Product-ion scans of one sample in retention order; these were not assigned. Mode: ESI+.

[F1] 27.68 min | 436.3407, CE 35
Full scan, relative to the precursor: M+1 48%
391.1650(100%)  420.3649(6%)  148.9844(4%)  394.8987(3%)  279.0498(3%)  418.1391(3%)

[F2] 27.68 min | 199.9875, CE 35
158.9604(100%)  182.1053(3%)

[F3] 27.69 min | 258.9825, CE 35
218.0097(100%)  241.1786(7%)  214.9797(3%)  235.7462(3%)

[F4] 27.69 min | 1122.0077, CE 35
990.1692(100%)  878.0577(61%)  991.1956(40%)  790.0426(36%)  890.2255(34%)  1042.4918(16%)
891.3263(15%)  858.2094(14%)  778.0629(13%)  766.1549(13%)  779.2422(12%)  878.9309(8%)
666.0327(6%)  554.1226(5%)  566.2825(4%)  767.0883(3%)  869.8606(3%)  1077.4055(3%)
625.9579(3%)  453.3425(2%)  533.8917(2%)  678.2059(2%)

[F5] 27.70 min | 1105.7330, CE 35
1087.4241(100%)  425.4038(74%)  991.4163(74%)  1062.7073(30%)  1069.7213(16%)

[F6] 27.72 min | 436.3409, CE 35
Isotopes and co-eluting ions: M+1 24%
391.0823(100%)  390.4031(22%)  148.9141(6%)  279.0199(6%)  394.7913(4%)  417.7712(4%)
408.8485(2%)  407.7274(2%)

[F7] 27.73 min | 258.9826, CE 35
218.0228(100%)  240.8530(9%)  184.9023(5%)  203.0037(3%)  173.8574(2%)  235.8565(2%)

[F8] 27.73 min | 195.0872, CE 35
138.0069(100%)  177.0503(20%)  133.0499(10%)  89.0258(7%)  151.1260(6%)  110.0168(4%)
163.0124(3%)  148.9022(2%)

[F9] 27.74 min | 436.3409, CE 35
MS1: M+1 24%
392.0105(100%)  391.0343(52%)  429.0455(28%)  395.8072(24%)  217.1560(8%)  337.2283(8%)
401.7895(6%)  408.0648(6%)  319.1322(6%)  420.1475(5%)  419.2385(5%)  346.9969(4%)
367.0365(4%)  314.1411(4%)  148.9313(4%)  183.1183(4%)  260.3132(3%)  397.0141(2%)
210.1351(2%)

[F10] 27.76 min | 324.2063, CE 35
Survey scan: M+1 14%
268.1829(100%)  212.0388(3%)

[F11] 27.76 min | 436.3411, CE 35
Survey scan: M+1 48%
391.0709(100%)  148.9363(4%)  426.8411(3%)  394.8223(2%)

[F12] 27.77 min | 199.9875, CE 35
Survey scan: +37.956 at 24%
158.8742(100%)

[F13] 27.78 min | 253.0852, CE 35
235.1282(100%)  211.9096(63%)  151.0363(62%)  197.2172(41%)  238.2173(26%)  194.9416(21%)
225.1929(20%)  236.9923(19%)  207.0535(17%)  176.8725(11%)  208.2100(11%)  229.8562(11%)
174.9764(9%)  184.1620(9%)  170.8679(6%)  200.2549(6%)  217.1870(5%)  149.1968(5%)
135.1264(5%)  157.0152(5%)  161.1297(5%)  129.1656(5%)

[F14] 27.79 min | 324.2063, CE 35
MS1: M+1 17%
268.1574(100%)  212.1249(3%)

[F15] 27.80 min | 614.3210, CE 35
595.8284(100%)  567.8583(32%)  597.0760(28%)  551.6550(16%)  570.6180(15%)  572.9534(15%)
433.1426(11%)  586.9565(10%)  578.4492(9%)  540.1094(4%)  527.6985(4%)  599.8823(4%)
577.7943(4%)  589.9765(4%)  581.2571(3%)  465.3760(3%)

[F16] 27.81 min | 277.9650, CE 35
235.1899(100%)  237.0868(36%)  259.9562(10%)  259.2769(6%)  232.1327(4%)  205.9348(4%)
247.0104(3%)  261.0285(3%)  182.1022(2%)

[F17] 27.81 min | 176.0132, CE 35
134.9675(100%)  158.0033(73%)  152.9610(9%)  148.1232(9%)  136.9360(8%)  118.8686(6%)
129.9809(3%)  166.9587(3%)  168.2167(2%)

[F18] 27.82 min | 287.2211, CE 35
268.9753(100%)  245.9614(43%)  224.8989(27%)  263.8684(22%)  259.0022(15%)  186.9396(12%)
215.1167(11%)  223.1008(11%)  245.1028(10%)  248.9363(9%)  199.0362(9%)  174.8639(6%)
269.9555(5%)  244.2871(5%)  216.2707(4%)  256.8777(4%)  160.9427(4%)  271.9410(4%)
125.0266(4%)  183.0009(4%)  271.0065(2%)  273.2010(2%)

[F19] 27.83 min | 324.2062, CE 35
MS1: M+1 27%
268.1555(100%)  212.1607(3%)

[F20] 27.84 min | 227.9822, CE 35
186.9636(100%)  210.1848(2%)  204.9888(2%)  211.2155(2%)

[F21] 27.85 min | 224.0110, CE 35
182.8767(100%)  207.1396(41%)  153.0895(19%)  208.0843(16%)  181.1675(10%)  152.0905(7%)
206.2300(7%)  195.0271(5%)  203.9517(5%)  196.1014(5%)  162.0673(4%)  156.1696(4%)
167.1513(3%)  180.0679(3%)  205.1290(2%)

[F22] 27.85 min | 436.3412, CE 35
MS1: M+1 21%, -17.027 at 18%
392.1238(100%)  391.2617(42%)  429.0706(13%)  418.9284(13%)  425.0945(12%)  395.9171(9%)
419.7552(5%)  413.7181(4%)  396.8158(4%)  383.9238(4%)  329.1341(4%)  216.8228(3%)
301.3672(3%)  363.4029(3%)  409.0345(3%)  158.9640(2%)  394.1247(2%)  380.9341(2%)

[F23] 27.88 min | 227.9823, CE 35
186.9193(100%)  210.1833(3%)

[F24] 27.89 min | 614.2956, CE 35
595.9621(100%)  572.9167(74%)  607.8947(45%)  373.0574(32%)  596.8750(30%)  401.9953(24%)
400.7550(19%)  568.2302(19%)  590.6673(14%)  589.2392(14%)  288.2687(14%)  532.8929(8%)
568.9714(8%)  578.3571(7%)  570.9741(5%)

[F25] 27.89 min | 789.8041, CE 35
772.6503(100%)  643.5580(100%)  771.6553(96%)  458.0043(85%)  775.2772(72%)  743.8004(37%)

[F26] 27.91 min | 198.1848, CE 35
83.0403(100%)  97.0239(87%)  157.0337(58%)  107.0490(53%)  80.9658(46%)  95.0612(45%)
68.9008(45%)  121.0025(43%)  93.0465(43%)  128.1150(34%)  113.9514(34%)  180.1456(33%)
100.0262(28%)  111.0306(26%)  125.1113(21%)  163.1246(20%)  86.0318(19%)  72.0919(15%)
79.0245(14%)  67.0172(14%)  109.0644(14%)  135.1356(12%)

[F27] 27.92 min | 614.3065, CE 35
584.7109(100%)  572.4515(80%)  596.9145(76%)  534.2087(38%)  237.2545(28%)  563.8477(24%)
538.5284(19%)  265.1209(16%)  465.4564(16%)  553.5358(14%)  240.2090(13%)  573.7825(9%)
585.7253(6%)

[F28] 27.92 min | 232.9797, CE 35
191.9014(100%)  209.8781(18%)  217.9014(13%)  176.9507(3%)  194.9447(3%)

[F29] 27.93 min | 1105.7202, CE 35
1056.6501(100%)  1087.3113(38%)  1059.9014(12%)

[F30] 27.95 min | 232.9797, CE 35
191.7883(100%)  209.8459(18%)  217.9400(15%)  176.8721(5%)  194.9550(3%)

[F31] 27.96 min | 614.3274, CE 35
595.8631(100%)  572.9542(65%)  567.8375(28%)  568.8647(26%)  569.7880(22%)  539.9649(16%)
596.9910(16%)  485.9467(16%)  591.2606(12%)  576.4161(12%)  571.0566(11%)  463.9822(10%)
323.3337(9%)  577.9362(9%)  586.7881(8%)  578.6411(7%)  465.4370(5%)  609.8239(5%)
518.1656(4%)

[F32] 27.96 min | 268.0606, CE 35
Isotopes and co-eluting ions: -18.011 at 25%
212.1549(100%)  226.8792(29%)  249.9950(12%)  251.2596(5%)  249.1030(4%)  108.9953(4%)
244.7333(3%)  231.1164(2%)  252.1438(2%)

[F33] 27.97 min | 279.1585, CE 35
205.0397(100%)  237.7798(77%)  148.9831(66%)  167.0056(57%)  261.0489(27%)  201.0970(8%)
233.0703(6%)  235.2086(5%)  251.2375(4%)  261.9527(4%)  192.8934(4%)  243.1139(4%)
263.9177(4%)  202.9454(3%)  236.2205(3%)  221.2062(3%)  181.1503(3%)  133.1585(2%)
252.9190(2%)

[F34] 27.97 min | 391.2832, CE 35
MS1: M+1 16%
148.9634(100%)  150.0257(31%)  350.8358(24%)  280.0001(16%)  166.8376(11%)  167.9300(9%)
380.7014(8%)  259.1387(7%)  329.0012(6%)  279.0608(6%)  148.0042(5%)  379.9421(4%)
382.6684(4%)  303.0655(4%)  193.8871(3%)  169.8739(2%)  250.2876(2%)

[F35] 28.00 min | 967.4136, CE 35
948.4205(100%)  924.4645(30%)  847.7427(26%)  950.0085(21%)  926.5281(10%)

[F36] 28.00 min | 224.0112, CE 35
182.9978(100%)  208.1607(43%)  207.0351(36%)  200.8431(16%)  206.1454(15%)  209.0514(14%)
152.9552(12%)  152.0732(10%)  179.8529(10%)  205.0345(6%)  137.9841(4%)  165.1875(4%)
167.1123(4%)  210.2175(4%)  181.1145(3%)  166.1344(3%)  178.1422(3%)  220.9613(2%)
147.0689(2%)

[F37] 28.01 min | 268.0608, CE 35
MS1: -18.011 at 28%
212.1333(100%)  227.0040(25%)  250.1102(17%)  252.1444(11%)  250.9364(4%)  80.9457(3%)
240.2929(2%)

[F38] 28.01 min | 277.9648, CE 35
235.1981(100%)  237.0432(32%)  259.2141(13%)  232.2816(7%)  177.1869(5%)  259.9164(5%)
231.2408(4%)  248.8687(3%)

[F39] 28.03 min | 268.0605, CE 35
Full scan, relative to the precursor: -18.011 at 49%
212.0882(100%)  250.1338(14%)  226.9964(13%)  252.2175(12%)  244.8813(6%)  226.1722(5%)
240.8374(4%)

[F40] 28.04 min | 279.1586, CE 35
205.0667(100%)  166.8454(67%)  148.9308(66%)  237.8135(44%)  261.1304(34%)  255.7547(13%)
262.1743(8%)  219.2101(5%)  201.2280(5%)  251.9266(4%)  223.0472(3%)  233.0614(3%)
263.7303(3%)  234.0184(2%)  268.7375(2%)  265.0075(2%)

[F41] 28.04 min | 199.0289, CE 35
157.9778(100%)  97.0000(50%)  82.9730(45%)  106.9818(34%)  111.0896(34%)  121.1124(28%)
69.0288(25%)  81.0567(23%)  95.0152(22%)  114.0898(20%)  128.1323(20%)  100.0795(17%)
92.9811(17%)  181.1062(16%)  86.0757(12%)  79.0072(11%)  163.2129(10%)  135.0470(9%)
125.1339(8%)  109.0992(8%)  66.9705(8%)  70.9948(7%)

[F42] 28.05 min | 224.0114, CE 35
182.9267(100%)  207.2366(39%)  153.1225(27%)  208.0806(22%)  205.1808(16%)  152.0613(12%)
165.0848(7%)  209.9583(6%)  134.9893(4%)  178.0782(4%)  136.9020(4%)  209.0817(3%)
146.9810(3%)  167.1268(3%)  107.0210(3%)  195.1659(2%)  99.0624(2%)  121.0651(2%)

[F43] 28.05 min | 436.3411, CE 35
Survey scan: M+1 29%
392.0496(100%)  390.9879(12%)  418.8153(12%)  419.8769(8%)  415.1774(7%)  356.8762(5%)
395.7069(4%)  260.2620(4%)  377.2655(4%)  374.8813(3%)  393.2347(2%)  279.2264(2%)
413.3394(2%)  282.9158(2%)

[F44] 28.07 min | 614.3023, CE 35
595.6349(100%)  572.7510(81%)  604.4050(40%)  597.1331(30%)  569.9194(19%)  568.1269(17%)
530.5596(13%)  577.6813(13%)  575.8394(11%)  534.9182(11%)  499.5209(10%)  553.2700(6%)

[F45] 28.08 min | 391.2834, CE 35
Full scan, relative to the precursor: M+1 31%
148.9968(100%)  167.0105(23%)  150.0341(20%)  280.1276(19%)  350.9190(14%)  168.1036(14%)
374.9265(12%)  278.8880(10%)  341.8185(8%)  369.3913(7%)  314.1779(7%)  261.3200(7%)
346.1364(6%)  347.1036(6%)  373.8979(6%)  182.9002(6%)  288.0128(6%)  348.9744(4%)
302.7896(3%)  362.8704(3%)  376.8727(3%)  114.1017(3%)

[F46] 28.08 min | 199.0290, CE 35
157.9388(100%)  83.0508(57%)  96.9674(43%)  95.0299(33%)  111.0460(31%)  121.0282(27%)
68.9187(24%)  107.1240(24%)  80.8849(23%)  93.0264(19%)  85.9817(14%)  100.0534(14%)
128.1434(13%)  180.2052(11%)  114.1207(11%)  79.0031(9%)  125.0186(8%)  181.0906(8%)
66.9740(8%)  83.9785(8%)  135.0848(7%)  109.0861(6%)

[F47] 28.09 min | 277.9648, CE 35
235.1631(100%)  237.0388(39%)  236.2051(30%)  260.0376(12%)  259.2742(8%)  200.8683(5%)
254.7850(5%)  205.9666(5%)  250.0181(4%)  160.9634(3%)  192.7762(3%)  148.9063(3%)
262.8423(3%)  231.9385(2%)  181.8697(2%)  176.8038(2%)

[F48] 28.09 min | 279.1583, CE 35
205.0023(100%)  237.9570(70%)  149.0221(61%)  167.0048(55%)  260.9360(23%)  251.2132(8%)
206.9027(6%)  252.0355(5%)  243.0416(5%)  105.0818(4%)  200.9640(4%)  235.1543(4%)
263.1137(4%)  221.1979(4%)  226.0742(4%)  269.7915(3%)  236.1284(3%)  232.9109(3%)
135.1615(3%)  190.9706(2%)  254.0582(2%)  209.1991(2%)

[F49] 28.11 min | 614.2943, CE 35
559.5232(100%)  595.7230(93%)  567.9768(83%)  586.5686(50%)  274.8230(44%)  555.9266(35%)
570.3960(33%)  496.7587(30%)  573.3565(27%)  374.7921(23%)  464.2662(20%)  596.7537(19%)
552.8626(19%)  252.2642(17%)  489.6626(13%)  599.9871(11%)  577.9191(11%)

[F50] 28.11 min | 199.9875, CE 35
158.8653(100%)  181.7872(2%)

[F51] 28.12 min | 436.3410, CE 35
391.0078(100%)  417.7220(5%)  148.9996(2%)  406.8825(2%)  331.0146(2%)

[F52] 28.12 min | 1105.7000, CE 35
1035.6516(100%)  1083.6077(88%)  1073.5825(71%)  1079.2051(59%)

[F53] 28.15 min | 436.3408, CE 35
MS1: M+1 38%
391.2054(100%)  390.4764(22%)  394.8511(6%)  418.3178(6%)  148.8675(5%)  424.4530(4%)

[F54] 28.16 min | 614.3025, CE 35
597.0773(100%)  603.2401(43%)  455.0180(39%)  595.9850(36%)  578.1606(28%)  532.8665(27%)
291.2286(23%)  599.9618(22%)  594.9485(20%)  554.1510(16%)  569.2999(15%)  572.6411(13%)
524.0276(10%)

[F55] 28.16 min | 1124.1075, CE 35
877.9271(100%)  1105.8473(92%)  892.2350(85%)  534.9764(80%)  791.2388(64%)  992.2762(50%)
665.9377(34%)  1096.6489(32%)  1107.5287(30%)  879.6901(30%)  890.0515(26%)  1051.5896(23%)

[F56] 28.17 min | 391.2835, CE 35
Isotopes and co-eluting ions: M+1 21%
149.0180(100%)  150.0015(75%)  166.9561(25%)  347.1513(21%)  279.2740(20%)  374.0149(18%)
280.0104(17%)  350.6949(16%)  381.1218(11%)  364.7670(11%)  168.0759(10%)  329.2257(8%)
260.9941(7%)  349.1111(7%)  120.9365(6%)  353.6756(5%)  259.0684(4%)  375.3862(3%)
316.1118(3%)  291.1972(3%)

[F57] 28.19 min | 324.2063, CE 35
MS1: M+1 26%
268.1982(100%)  212.1378(3%)

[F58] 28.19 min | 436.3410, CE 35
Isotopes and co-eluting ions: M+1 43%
390.9478(100%)  394.9030(5%)  418.9176(3%)  260.0770(3%)  149.0405(2%)

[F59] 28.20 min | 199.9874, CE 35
158.8289(100%)

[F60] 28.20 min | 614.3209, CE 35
596.8373(100%)  595.9167(64%)  590.6213(34%)  598.6380(30%)  572.9380(28%)  353.0807(26%)
544.6815(26%)  552.3760(23%)  580.5612(20%)  483.8959(19%)  603.8120(17%)  569.7494(17%)
581.7495(15%)  599.9684(14%)  325.2025(14%)  570.9958(12%)  459.0885(7%)  444.3268(6%)

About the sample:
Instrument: LTQ-FT (Thermo Fisher Scientific)
This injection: blank injection
Title: LC-MS analysis of parsley
Repository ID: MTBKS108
